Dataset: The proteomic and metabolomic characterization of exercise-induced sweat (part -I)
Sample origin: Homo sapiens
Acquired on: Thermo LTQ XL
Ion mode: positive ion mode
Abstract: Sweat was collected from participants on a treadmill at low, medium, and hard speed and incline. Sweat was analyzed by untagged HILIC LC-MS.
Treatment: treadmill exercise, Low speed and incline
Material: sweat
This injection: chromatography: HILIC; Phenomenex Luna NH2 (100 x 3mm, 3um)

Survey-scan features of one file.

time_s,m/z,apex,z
628,102.127,1.6e5,-
629,75.099,1.4e5,-
631,195.123,2.5e5,-
633,186.876,1.8e5,-
634,72.081,1.4e5,-
638,186.874,2.3e5,-
638,102.127,1.6e5,-
641,86.096,2.0e5,-
641,195.122,2.1e5,-
643,166.086,2.2e5,-
643,255.944,5.0e5,-
643,61.039,1.8e5,-
644,167.013,7.3e6,1
644,125.986,2.6e6,-
644,84.959,2.6e5,-
644,208.040,1.4e5,-
644,171.992,3.0e5,-
644,185.023,1.9e5,-
645,213.018,4.5e5,-
645,61.039,2.9e5,-
646,102.034,2.1e5,-
650,94.062,1.7e5,-
650,72.081,1.3e5,-
650,86.096,2.1e5,-
650,90.055,1.1e6,-
651,171.006,1.3e5,-
652,139.119,5.9e5,-
652,116.070,7.9e5,-
652,166.086,2.6e5,-
652,74.060,2.2e5,-
654,76.039,3.4e5,-
654,86.096,1.9e5,-
656,171.992,1.8e5,-
659,124.100,1.7e5,-
660,83.060,2.5e5,-
661,168.016,1.8e5,-
664,186.871,2.3e5,-
666,83.060,2.0e5,-
667,195.122,1.6e5,-
667,86.096,2.3e5,-
668,124.100,2.0e5,-
670,76.039,2.6e5,-
670,74.060,2.4e5,-
674,74.060,2.0e5,-
675,61.039,3.3e5,-
675,76.039,3.3e5,-
678,195.122,1.8e5,-
679,186.875,2.8e5,-
679,166.086,1.7e5,-
681,74.060,1.7e5,-
681,94.062,1.7e5,-
682,86.096,2.5e5,-
684,61.039,1.9e5,-
685,86.096,1.9e5,-
687,186.871,2.3e5,-
688,124.100,3.6e5,-
690,139.119,6.4e5,-
690,61.039,2.5e5,-
691,94.062,2.0e5,-
693,186.881,2.1e5,-
694,83.060,1.7e5,-
696,94.062,1.5e5,-
696,166.087,1.6e5,-
696,72.080,1.5e5,-
697,74.060,2.6e5,-
700,186.868,2.3e5,-
701,61.039,1.6e5,-
702,166.086,1.7e5,-
704,87.092,1.6e5,-
704,72.081,1.3e5,-
705,61.039,1.5e5,-
707,74.060,2.0e5,-
710,105.042,4.6e5,-
711,83.060,2.3e5,-
712,167.013,1.5e5,-
713,60.057,5.3e5,-
713,86.096,3.2e5,-
713,195.122,1.5e5,-
715,132.102,2.4e6,-
715,118.086,9.0e5,-
715,166.086,5.8e5,-
715,150.058,3.8e5,-
717,70.065,1.9e5,-
718,90.055,1.8e6,-
718,116.070,9.5e5,-
718,76.039,7.3e5,-
718,83.060,1.8e5,-
718,122.084,2.2e5,-
718,186.882,2.6e5,-
720,73.076,1.4e5,-
721,94.062,2.3e5,-
721,83.060,1.9e5,-
722,186.870,2.8e5,-
724,186.882,2.1e5,-
724,120.065,1.6e5,-
725,122.084,2.3e5,-
725,94.062,1.9e5,-
725,73.076,1.4e5,-
725,186.866,2.1e5,-
726,122.084,2.2e5,-
